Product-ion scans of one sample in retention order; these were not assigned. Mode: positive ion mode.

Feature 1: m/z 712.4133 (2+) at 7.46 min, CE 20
70.064 <38>, 72.081 <16>
86.095 <11>, 127.087 <16>
155.082 <10>, 183.149 <8>
185.164 <40>, 205.080 <8>
213.156 <13>, 228.132 <8>
229.153 <58>, 244.090 <7>
250.037 <9>, 261.068 <8>
283.106 <7>, 286.176 <21>
399.261 <8>, 453.171 <18>
513.302 <8>, 569.826 <7>
598.350 <10>, 627.344 <10>
703.908 <8>, 704.407 <9>
712.412 <100>, 799.525 <9>
1025.574 <7>, 1138.650 <14>

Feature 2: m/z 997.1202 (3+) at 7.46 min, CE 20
129.102 <14>, 167.035 <17>
169.099 <14>, 186.075 <15>
197.043 <19>, 204.087 <33>
244.108 <14>, 270.146 <36>
274.091 <40>, 275.095 <13>
292.102 <20>, 637.308 <15>
647.665 <13>, 675.343 <14>
749.379 <13>, 776.407 <13>
794.514 <17>, 846.073 <22>
879.837 <13>, 900.085 <46>
922.971 <18>, 929.489 <13>
997.125 <100>, 999.499 <13>
1019.760 <13>, 1021.012 <28>
1021.522 <22>, 1076.041 <17>

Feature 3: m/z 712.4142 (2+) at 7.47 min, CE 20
55.053 <7>, 70.064 <20>
72.080 <16>, 86.097 <13>
116.069 <6>, 127.085 <8>
155.081 <8>, 185.165 <30>
205.087 <7>, 213.156 <10>
229.154 <69>, 230.155 <9>
286.175 <48>, 362.144 <9>
399.260 <10>, 513.296 <13>
541.796 <7>, 639.365 <7>
689.404 <7>, 699.372 <8>
703.415 <10>, 704.407 <10>
712.414 <100>, 713.918 <7>
714.419 <6>, 798.441 <9>
1026.566 <7>, 1196.682 <7>

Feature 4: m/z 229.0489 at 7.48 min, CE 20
41.039 <21>, 43.054 <41>
44.051 <27>, 53.038 <46>
54.035 <21>, 55.055 <20>
60.082 <21>, 95.048 <28>
115.053 <60>, 123.100 <24>
123.117 <21>, 127.054 <30>
128.062 <100>, 132.051 <29>
142.040 <35>, 155.050 <23>
157.067 <65>, 158.062 <31>
160.110 <25>, 165.991 <30>
168.050 <35>, 173.077 <24>
182.100 <26>, 184.050 <19>
185.063 <25>, 199.027 <32>
210.182 <20>, 229.048 <61>

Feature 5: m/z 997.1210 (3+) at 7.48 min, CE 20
121.027 <12>, 126.056 <18>
144.065 <13>, 167.037 <18>
171.111 <14>, 182.045 <11>
186.075 <14>, 197.043 <17>
199.107 <12>, 204.087 <31>
215.053 <22>, 256.080 <14>
274.092 <100>, 292.105 <24>
771.869 <13>, 839.740 <10>
845.741 <36>, 846.066 <15>
858.072 <11>, 900.086 <36>
900.433 <14>, 900.761 <15>
901.419 <11>, 936.431 <13>
951.071 <12>, 970.986 <16>
997.117 <83>, 1021.010 <17>

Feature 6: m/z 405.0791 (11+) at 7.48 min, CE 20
43.018 <8>, 45.034 <11>
55.018 <9>, 76.020 <5>
85.029 <6>, 120.079 <6>
122.098 <5>, 127.054 <5>
128.061 <10>, 129.070 <7>
139.052 <6>, 140.059 <5>
141.016 <14>, 153.064 <5>
153.125 <8>, 156.075 <5>
157.064 <30>, 158.068 <10>
159.069 <5>, 185.058 <19>
193.077 <5>, 195.102 <10>
213.109 <8>, 229.049 <100>
229.140 <11>, 230.053 <14>
237.600 <6>, 258.137 <6>

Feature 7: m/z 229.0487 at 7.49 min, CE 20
44.049 <68>, 45.033 <17>
55.053 <18>, 68.997 <18>
69.071 <20>, 71.053 <26>
77.036 <19>, 79.053 <18>
79.788 <25>, 86.095 <27>
113.054 <32>, 115.086 <23>
126.046 <25>, 127.052 <19>
128.060 <52>, 130.122 <19>
131.047 <17>, 138.047 <18>
139.052 <45>, 142.120 <23>
157.065 <77>, 158.068 <22>
168.057 <36>, 182.027 <22>
185.058 <47>, 210.091 <24>
213.019 <19>, 229.047 <100>

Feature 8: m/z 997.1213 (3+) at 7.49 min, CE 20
121.027 <19>, 126.055 <23>
138.053 <18>, 179.032 <18>
182.043 <18>, 186.077 <26>
192.109 <12>, 199.109 <12>
204.083 <26>, 215.058 <15>
250.093 <19>, 274.091 <70>
292.100 <28>, 293.108 <12>
480.281 <16>, 495.183 <12>
512.272 <14>, 828.379 <15>
846.409 <29>, 885.370 <16>
886.947 <16>, 899.757 <14>
900.760 <14>, 955.982 <18>
997.124 <100>, 1021.524 <14>
1022.020 <18>, 1022.524 <19>

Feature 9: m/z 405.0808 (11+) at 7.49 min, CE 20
57.034 <5>, 69.069 <8>
129.069 <11>, 132.085 <5>
144.069 <6>, 146.064 <5>
157.064 <64>, 158.067 <14>
163.072 <6>, 173.061 <8>
183.045 <6>, 185.059 <17>
193.084 <6>, 193.121 <7>
193.157 <7>, 195.101 <17>
201.081 <5>, 207.135 <5>
210.086 <5>, 213.111 <6>
229.048 <100>, 229.088 <6>
229.140 <12>, 230.052 <21>
230.101 <5>, 231.054 <6>
241.077 <9>, 303.625 <6>

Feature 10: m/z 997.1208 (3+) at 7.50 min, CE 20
56.049 <9>, 86.098 <10>
126.055 <23>, 164.076 <9>
172.059 <11>, 199.108 <16>
204.087 <23>, 215.054 <20>
232.080 <10>, 274.091 <100>
292.102 <17>, 309.152 <9>
754.138 <10>, 807.888 <10>
840.073 <9>, 840.369 <9>
845.730 <10>, 846.064 <15>
846.407 <15>, 867.604 <10>
886.442 <9>, 899.751 <10>
906.426 <11>, 955.978 <10>
997.122 <89>, 1021.025 <9>
1021.524 <14>, 1022.534 <12>

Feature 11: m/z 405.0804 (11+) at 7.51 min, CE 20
40.027 <5>, 42.033 <6>
57.032 <9>, 61.030 <6>
61.040 <6>, 69.070 <5>
71.013 <8>, 76.041 <5>
81.069 <7>, 105.069 <16>
110.070 <7>, 112.021 <6>
113.099 <6>, 119.071 <6>
128.059 <7>, 131.034 <6>
157.064 <61>, 167.057 <7>
180.104 <8>, 185.059 <10>
192.095 <6>, 195.102 <17>
196.093 <8>, 199.038 <8>
212.047 <6>, 229.049 <100>
229.140 <10>, 230.051 <14>

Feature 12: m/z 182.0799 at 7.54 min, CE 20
53.038 <29>, 55.054 <100>
67.059 <40>, 69.032 <77>
93.055 <33>, 137.107 <30>

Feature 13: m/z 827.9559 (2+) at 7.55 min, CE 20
70.064 <13>, 135.119 <9>
155.080 <9>, 159.118 <9>
214.081 <27>, 229.051 <10>
229.155 <35>, 232.090 <11>
247.130 <9>, 256.082 <8>
268.164 <16>, 281.100 <9>
286.174 <17>, 313.151 <10>
475.509 <11>, 513.297 <10>
533.259 <8>, 646.174 <9>
683.782 <12>, 686.510 <10>
752.403 <12>, 774.869 <10>
821.823 <9>, 827.956 <100>
829.464 <22>, 838.255 <9>
849.099 <11>, 1096.641 <11>

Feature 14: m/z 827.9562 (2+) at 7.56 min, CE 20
70.065 <14>, 127.086 <8>
139.038 <8>, 145.059 <12>
146.062 <7>, 155.080 <17>
183.147 <7>, 214.082 <17>
228.082 <7>, 229.154 <99>
230.155 <9>, 232.094 <13>
244.129 <7>, 273.988 <7>
274.090 <11>, 286.176 <27>
292.105 <9>, 303.166 <11>
313.150 <12>, 331.159 <11>
381.218 <6>, 384.700 <6>
436.728 <6>, 814.598 <9>
827.955 <100>, 829.459 <35>
829.965 <10>, 830.750 <10>

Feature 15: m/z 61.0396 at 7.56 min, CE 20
60.967 <91>, 61.007 <100>

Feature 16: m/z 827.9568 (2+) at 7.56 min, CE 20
60.044 <5>, 70.064 <6>
72.081 <9>, 86.097 <7>
109.077 <4>, 127.087 <10>
155.082 <4>, 183.072 <5>
185.163 <5>, 205.082 <4>
205.096 <4>, 214.082 <5>
229.153 <40>, 232.091 <6>
240.172 <4>, 268.168 <5>
285.148 <4>, 286.174 <18>
303.165 <10>, 314.151 <5>
444.239 <4>, 726.237 <4>
726.626 <4>, 791.301 <4>
818.953 <5>, 827.956 <100>
839.322 <4>, 1097.657 <5>

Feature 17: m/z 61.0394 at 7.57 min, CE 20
43.985 <100>

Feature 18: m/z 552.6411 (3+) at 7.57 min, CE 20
60.044 <53>, 70.064 <67>
70.070 <35>, 71.068 <29>
137.060 <30>, 177.034 <23>
195.084 <24>, 227.067 <45>
229.153 <100>, 230.161 <33>
239.115 <23>, 283.615 <31>
286.176 <34>, 286.672 <23>
288.082 <27>, 289.088 <32>
313.149 <26>, 313.164 <35>
321.243 <23>, 331.165 <42>
409.084 <23>, 421.114 <25>
443.268 <41>, 451.510 <33>
551.059 <25>, 714.382 <24>
714.874 <24>, 870.471 <23>

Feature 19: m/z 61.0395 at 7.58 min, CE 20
61.008 <100>

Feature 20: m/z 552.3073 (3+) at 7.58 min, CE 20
60.045 <73>, 70.065 <100>
72.079 <23>, 81.032 <17>
145.061 <28>, 159.114 <16>
184.073 <16>, 214.082 <23>
229.154 <78>, 254.182 <15>
286.175 <17>, 288.082 <30>
303.167 <35>, 307.082 <20>
310.138 <15>, 314.152 <14>
360.827 <16>, 376.247 <19>
395.166 <16>, 429.603 <18>
476.256 <14>, 482.462 <22>
506.324 <17>, 515.275 <14>
628.829 <16>, 629.335 <14>
705.365 <16>, 927.508 <14>

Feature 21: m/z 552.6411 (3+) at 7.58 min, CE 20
59.047 <16>, 60.046 <23>
70.065 <68>, 72.081 <57>
73.078 <14>, 74.060 <17>
93.438 <18>, 141.104 <17>
145.061 <34>, 155.087 <15>
159.040 <14>, 199.145 <21>
204.099 <16>, 214.081 <18>
227.111 <25>, 229.154 <100>
241.101 <14>, 270.079 <18>
288.083 <21>, 304.164 <17>
533.185 <17>, 540.637 <17>
619.829 <15>, 628.832 <17>
629.334 <20>, 647.858 <16>
713.877 <17>, 750.476 <16>

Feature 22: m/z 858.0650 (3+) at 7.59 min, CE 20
126.054 <16>, 138.053 <33>
152.069 <17>, 167.034 <16>
186.075 <28>, 187.108 <30>
196.062 <17>, 197.044 <20>
199.116 <13>, 204.086 <55>
215.101 <15>, 274.091 <100>
292.101 <23>, 316.119 <14>
657.231 <28>, 663.524 <13>
681.569 <14>, 706.679 <20>
707.013 <16>, 784.766 <14>
934.108 <13>, 957.979 <29>
958.476 <15>, 958.989 <15>
1006.485 <14>, 1060.024 <16>
1060.515 <14>, 1141.054 <14>

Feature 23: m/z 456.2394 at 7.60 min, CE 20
43.018 <33>, 44.049 <26>
73.030 <26>, 109.063 <23>
122.027 <27>, 125.069 <48>
129.068 <70>, 132.008 <28>
139.003 <23>, 141.017 <35>
147.115 <33>, 148.041 <28>
149.059 <23>, 160.110 <23>
167.067 <26>, 173.133 <24>
183.111 <32>, 195.076 <25>
263.092 <30>, 279.131 <31>
287.140 <24>, 288.099 <27>
299.201 <29>, 300.203 <28>
317.204 <34>, 438.225 <29>
439.224 <23>, 456.239 <100>

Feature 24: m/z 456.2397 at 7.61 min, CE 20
44.049 <41>, 45.051 <18>
57.071 <19>, 71.086 <29>
88.038 <20>, 115.025 <21>
121.062 <17>, 127.077 <17>
131.074 <17>, 136.074 <18>
145.099 <17>, 161.084 <19>
167.104 <20>, 168.089 <17>
177.090 <17>, 180.097 <18>
187.087 <18>, 195.078 <31>
229.118 <18>, 261.247 <17>
262.106 <19>, 279.087 <22>
279.130 <41>, 282.131 <18>
299.203 <17>, 317.211 <25>
438.231 <37>, 456.242 <100>

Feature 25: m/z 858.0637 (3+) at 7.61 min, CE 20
56.050 <17>, 121.029 <15>
126.054 <28>, 168.063 <22>
186.075 <25>, 197.042 <23>
198.049 <19>, 204.085 <29>
232.082 <15>, 233.089 <18>
256.082 <14>, 274.090 <100>
275.093 <30>, 284.124 <30>
292.102 <63>, 421.223 <21>
576.185 <16>, 707.017 <18>
707.344 <15>, 707.684 <15>
819.337 <17>, 830.048 <16>
840.733 <15>, 841.448 <17>
957.982 <35>, 959.479 <15>
1060.011 <15>, 1061.020 <15>

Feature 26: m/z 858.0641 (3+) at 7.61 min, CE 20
121.027 <13>, 126.053 <13>
167.034 <19>, 183.147 <17>
186.075 <22>, 187.106 <17>
188.110 <13>, 196.061 <27>
204.087 <20>, 256.078 <33>
274.090 <100>, 275.093 <22>
292.103 <60>, 385.168 <14>
503.243 <17>, 707.013 <12>
757.390 <12>, 788.522 <11>
819.136 <13>, 819.639 <12>
825.540 <11>, 850.666 <13>
957.993 <15>, 958.473 <12>
958.980 <15>, 1037.189 <13>
1060.019 <14>, 1060.523 <12>

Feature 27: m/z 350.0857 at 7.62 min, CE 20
43.017 <16>, 43.054 <5>
46.994 <4>, 55.018 <4>
55.055 <6>, 57.034 <9>
58.067 <6>, 65.126 <6>
81.033 <8>, 95.084 <4>
119.086 <4>, 128.049 <100>
129.051 <13>, 130.064 <6>
146.059 <14>, 155.069 <5>
156.044 <35>, 157.059 <4>
157.122 <13>, 174.054 <66>
175.060 <5>, 225.040 <4>
240.064 <5>, 241.067 <4>
285.093 <4>, 314.065 <13>
315.066 <4>, 336.695 <5>

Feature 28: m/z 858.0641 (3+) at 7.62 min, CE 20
70.065 <23>, 97.029 <14>
126.054 <15>, 138.053 <24>
167.033 <15>, 179.035 <29>
186.076 <27>, 187.079 <16>
187.108 <42>, 197.037 <13>
204.085 <100>, 274.092 <93>
284.121 <17>, 292.102 <84>
293.104 <18>, 296.160 <14>
453.861 <14>, 454.151 <15>
532.290 <17>, 657.234 <23>
706.683 <18>, 761.705 <13>
779.541 <17>, 957.976 <17>
958.480 <33>, 958.987 <16>
1005.479 <15>, 1060.023 <32>

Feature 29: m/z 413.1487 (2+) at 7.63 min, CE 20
43.017 <17>, 58.994 <39>
76.022 <16>, 122.026 <59>
135.081 <19>, 187.080 <19>
189.094 <23>, 201.572 <18>
210.098 <34>, 210.596 <20>
211.100 <16>, 219.065 <15>
224.092 <28>, 224.598 <18>
231.607 <32>, 239.117 <27>
253.114 <38>, 253.128 <17>
253.617 <29>, 260.121 <34>
260.622 <24>, 274.120 <100>
274.623 <20>, 283.125 <54>
283.626 <37>, 583.249 <68>
584.258 <31>, 585.256 <19>

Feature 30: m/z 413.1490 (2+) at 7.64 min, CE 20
43.017 <14>, 122.026 <26>
122.059 <17>, 203.089 <15>
210.098 <23>, 210.600 <25>
217.088 <17>, 217.106 <13>
217.608 <20>, 219.066 <15>
224.095 <17>, 224.596 <27>
225.095 <17>, 225.119 <12>
231.603 <50>, 237.187 <12>
239.117 <42>, 239.620 <25>
253.117 <39>, 253.615 <29>
260.123 <35>, 274.119 <100>
274.621 <45>, 283.124 <34>
466.196 <13>, 583.254 <50>
584.257 <20>, 704.271 <13>

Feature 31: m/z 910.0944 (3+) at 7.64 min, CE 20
121.027 <25>, 126.053 <23>
167.031 <18>, 186.075 <29>
187.108 <54>, 197.043 <23>
204.084 <15>, 215.054 <27>
274.091 <100>, 275.095 <28>
292.100 <97>, 452.144 <17>
484.186 <17>, 688.376 <37>
688.435 <15>, 718.924 <16>
755.014 <15>, 759.051 <25>
780.564 <15>, 834.937 <32>
835.932 <14>, 914.428 <15>
934.671 <32>, 1036.021 <20>
1137.561 <32>, 1138.073 <27>
1138.573 <18>, 1144.185 <30>

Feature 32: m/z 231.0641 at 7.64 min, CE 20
42.033 <20>, 44.048 <21>
51.023 <19>, 51.026 <18>
53.038 <20>, 55.017 <26>
68.022 <22>, 69.032 <24>
69.070 <22>, 71.048 <20>
71.068 <18>, 77.038 <33>
81.033 <34>, 97.027 <18>
103.053 <18>, 117.056 <20>
119.049 <22>, 127.053 <18>
128.062 <61>, 129.069 <55>
139.051 <23>, 147.043 <20>
157.066 <100>, 157.082 <16>
185.059 <100>, 214.055 <18>
215.071 <22>, 216.057 <18>

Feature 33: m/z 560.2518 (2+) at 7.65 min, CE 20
43.055 <10>, 61.039 <10>
70.065 <29>, 84.055 <7>
120.081 <100>, 123.005 <8>
129.101 <15>, 131.084 <9>
176.107 <11>, 180.065 <8>
213.086 <8>, 223.145 <7>
233.117 <8>, 269.189 <9>
294.181 <14>, 311.200 <11>
355.197 <17>, 366.681 <45>
367.185 <21>, 367.684 <9>
410.646 <8>, 440.211 <18>
520.277 <12>, 521.277 <13>
732.353 <10>, 733.358 <9>
872.478 <10>, 1029.004 <9>

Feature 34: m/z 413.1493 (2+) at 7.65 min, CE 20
122.027 <30>, 135.043 <18>
187.586 <19>, 202.583 <35>
203.090 <19>, 203.612 <21>
210.097 <51>, 210.595 <18>
217.105 <19>, 217.606 <22>
224.094 <48>, 224.598 <26>
231.104 <18>, 231.606 <33>
239.117 <26>, 245.601 <19>
246.126 <17>, 253.113 <35>
253.617 <24>, 260.122 <50>
260.623 <28>, 274.120 <100>
274.620 <55>, 283.125 <70>
283.625 <43>, 553.204 <17>
583.254 <63>, 584.260 <19>

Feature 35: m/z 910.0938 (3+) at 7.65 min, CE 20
112.037 <12>, 126.055 <22>
133.089 <12>, 167.035 <14>
178.053 <14>, 186.075 <39>
204.086 <30>, 232.068 <12>
274.091 <100>, 275.091 <23>
284.121 <17>, 292.103 <74>
293.103 <13>, 366.139 <12>
431.223 <14>, 516.272 <17>
581.288 <18>, 624.627 <12>
688.375 <13>, 758.714 <12>
759.051 <22>, 806.610 <13>
840.743 <14>, 1036.519 <14>
1036.546 <15>, 1042.946 <13>
1137.566 <16>, 1138.065 <17>

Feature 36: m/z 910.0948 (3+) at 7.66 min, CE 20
60.044 <15>, 167.033 <12>
168.068 <13>, 172.062 <9>
181.063 <10>, 186.074 <15>
199.074 <10>, 200.076 <12>
201.088 <9>, 204.087 <15>
214.071 <15>, 215.100 <15>
219.095 <10>, 274.091 <100>
292.102 <50>, 454.160 <9>
455.157 <9>, 581.789 <12>
627.249 <11>, 758.705 <15>
759.049 <15>, 834.939 <13>
835.439 <14>, 841.954 <12>
970.592 <11>, 1036.526 <19>
1037.019 <10>, 1138.568 <19>

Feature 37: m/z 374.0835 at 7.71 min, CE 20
42.034 <17>, 43.017 <39>
46.065 <17>, 55.055 <30>
60.084 <18>, 70.074 <16>
71.049 <22>, 91.054 <22>
95.012 <19>, 95.085 <49>
130.050 <21>, 130.069 <17>
146.069 <21>, 150.053 <20>
151.156 <18>, 153.036 <16>
154.051 <20>, 171.563 <20>
179.106 <20>, 194.083 <18>
197.107 <19>, 198.053 <100>
199.040 <16>, 200.157 <22>
210.091 <18>, 253.099 <23>
271.108 <19>, 297.118 <25>

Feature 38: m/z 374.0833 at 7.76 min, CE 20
42.035 <13>, 43.018 <13>
44.048 <25>, 55.018 <11>
55.055 <19>, 60.081 <26>
61.010 <17>, 61.041 <11>
70.028 <35>, 115.047 <14>
123.115 <15>, 130.062 <10>
138.092 <14>, 147.093 <11>
149.134 <12>, 150.055 <11>
172.170 <10>, 175.095 <12>
196.098 <15>, 197.113 <17>
198.052 <100>, 217.091 <11>
225.098 <13>, 267.120 <11>
270.108 <11>, 299.180 <10>
330.182 <14>, 374.082 <15>

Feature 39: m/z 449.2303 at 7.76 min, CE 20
43.018 <19>, 55.017 <9>
57.032 <10>, 69.071 <10>
80.056 <9>, 85.029 <9>
102.862 <9>, 123.044 <10>
129.076 <9>, 133.064 <9>
133.102 <10>, 143.045 <10>
143.106 <9>, 152.108 <9>
184.073 <10>, 187.083 <11>
204.104 <9>, 205.121 <14>
205.160 <10>, 223.169 <9>
227.129 <26>, 256.128 <10>
257.193 <10>, 273.123 <10>
275.111 <9>, 275.124 <22>
379.826 <14>, 449.230 <100>

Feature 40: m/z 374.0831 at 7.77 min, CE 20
43.017 <28>, 55.053 <13>
56.048 <20>, 57.033 <27>
60.085 <16>, 61.038 <16>
109.064 <17>, 113.022 <17>
120.079 <23>, 136.050 <16>
147.078 <19>, 154.059 <16>
155.091 <17>, 171.079 <15>
180.103 <14>, 183.112 <17>
197.024 <27>, 198.053 <100>
200.069 <13>, 203.051 <15>
213.088 <14>, 217.099 <21>
234.088 <15>, 259.074 <13>
267.110 <14>, 295.121 <16>
313.038 <17>, 315.097 <15>

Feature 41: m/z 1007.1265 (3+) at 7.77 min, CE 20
111.044 <10>, 121.027 <12>
126.055 <10>, 167.035 <17>
170.082 <7>, 179.035 <15>
196.062 <9>, 256.082 <27>
274.091 <100>, 276.094 <12>
287.122 <7>, 292.102 <58>
293.104 <11>, 296.158 <9>
454.151 <11>, 526.205 <9>
678.385 <7>, 688.379 <7>
758.707 <9>, 822.106 <8>
834.941 <12>, 910.094 <8>
910.427 <12>, 1009.095 <9>
1036.521 <9>, 1063.174 <12>
1137.530 <12>, 1218.586 <8>

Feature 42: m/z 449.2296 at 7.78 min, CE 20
55.018 <24>, 55.053 <12>
60.081 <16>, 67.054 <10>
72.080 <18>, 98.105 <13>
116.052 <10>, 122.026 <12>
133.101 <17>, 143.107 <20>
151.075 <10>, 166.082 <11>
171.062 <10>, 187.078 <14>
191.180 <10>, 199.148 <14>
215.063 <10>, 219.136 <11>
227.128 <22>, 232.072 <12>
243.070 <10>, 255.070 <11>
273.109 <11>, 275.138 <18>
316.227 <11>, 387.663 <11>
402.286 <10>, 449.230 <100>

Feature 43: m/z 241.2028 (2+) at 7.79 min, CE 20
41.038 <6>, 42.035 <2>
43.041 <2>, 43.058 <4>
45.034 <2>, 51.024 <3>
53.038 <9>, 55.055 <5>
56.050 <2>, 56.059 <5>
57.069 <4>, 58.065 <100>
59.067 <4>, 67.056 <2>
73.026 <2>, 81.070 <7>
84.080 <3>, 84.091 <2>
91.053 <2>, 128.258 <2>
163.075 <2>, 166.063 <2>
176.034 <2>, 179.083 <2>
185.115 <3>, 196.094 <2>
254.208 <3>, 342.262 <6>

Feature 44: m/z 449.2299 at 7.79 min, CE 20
43.017 <13>, 45.033 <11>
46.066 <11>, 55.017 <21>
55.054 <11>, 56.049 <14>
60.080 <32>, 85.028 <33>
97.101 <12>, 109.063 <22>
110.069 <17>, 132.013 <11>
141.070 <14>, 145.102 <13>
151.036 <12>, 158.101 <14>
169.116 <12>, 187.078 <14>
227.126 <28>, 228.115 <12>
233.095 <12>, 256.142 <12>
257.175 <14>, 264.125 <13>
273.074 <14>, 274.147 <11>
395.149 <19>, 449.230 <100>

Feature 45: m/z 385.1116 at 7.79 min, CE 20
42.037 <10>, 43.018 <27>
55.053 <20>, 60.080 <28>
61.050 <14>, 77.039 <12>
95.048 <100>, 95.085 <11>
96.057 <14>, 105.033 <11>
123.092 <12>, 129.071 <14>
131.048 <18>, 135.081 <15>
137.060 <10>, 144.102 <10>
148.111 <22>, 175.099 <13>
191.070 <14>, 194.003 <16>
207.063 <12>, 208.097 <10>
209.080 <84>, 235.094 <12>
263.127 <26>, 265.095 <12>
303.094 <12>, 368.248 <10>

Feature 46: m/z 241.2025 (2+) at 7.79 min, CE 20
41.038 <4>, 42.035 <3>
43.018 <2>, 43.041 <2>
46.036 <1>, 47.037 <1>
53.038 <2>, 55.054 <7>
56.058 <2>, 56.965 <1>
57.070 <5>, 57.081 <1>
58.065 <100>, 59.068 <4>
65.039 <1>, 69.067 <1>
79.053 <1>, 81.069 <9>
83.086 <2>, 95.086 <2>
121.100 <1>, 123.116 <3>
130.048 <1>, 194.115 <1>
203.126 <1>, 342.263 <4>

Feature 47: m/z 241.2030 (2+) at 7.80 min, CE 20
41.039 <7>, 42.041 <1>
43.018 <2>, 46.078 <1>
53.039 <2>, 55.017 <1>
55.054 <5>, 56.050 <2>
57.069 <2>, 58.065 <100>
59.069 <4>, 60.071 <1>
67.054 <1>, 69.070 <2>
70.064 <1>, 72.080 <1>
76.038 <1>, 84.081 <2>
85.064 <1>, 123.115 <5>
130.049 <2>, 140.144 <2>
160.110 <1>, 176.070 <2>
342.262 <2>

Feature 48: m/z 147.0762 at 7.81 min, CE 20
51.024 <96>, 53.039 <89>
56.050 <100>, 65.660 <40>
68.049 <95>, 84.044 <61>
85.046 <74>, 91.054 <61>
91.824 <16>

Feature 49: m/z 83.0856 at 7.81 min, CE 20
41.039 <11>, 44.990 <3>
55.054 <100>, 66.931 <3>

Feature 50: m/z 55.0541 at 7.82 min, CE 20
53.002 <100>

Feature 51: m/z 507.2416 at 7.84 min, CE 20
43.018 <5>, 55.053 <4>
84.083 <5>, 133.068 <6>
135.117 <9>, 137.060 <12>
147.044 <6>, 159.027 <6>
171.081 <5>, 177.054 <6>
186.112 <4>, 201.126 <5>
237.075 <4>, 243.205 <4>
251.097 <5>, 297.112 <7>
297.149 <8>, 313.102 <9>
313.216 <27>, 323.160 <4>
331.121 <5>, 331.207 <100>
331.228 <8>, 332.213 <14>
333.210 <7>, 431.249 <4>
444.145 <4>, 507.240 <51>

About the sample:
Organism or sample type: Homo sapiens
MS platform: Bruker TIMS tof MS
Extract: FASP residue (concentrate)
Material: urine
Sample: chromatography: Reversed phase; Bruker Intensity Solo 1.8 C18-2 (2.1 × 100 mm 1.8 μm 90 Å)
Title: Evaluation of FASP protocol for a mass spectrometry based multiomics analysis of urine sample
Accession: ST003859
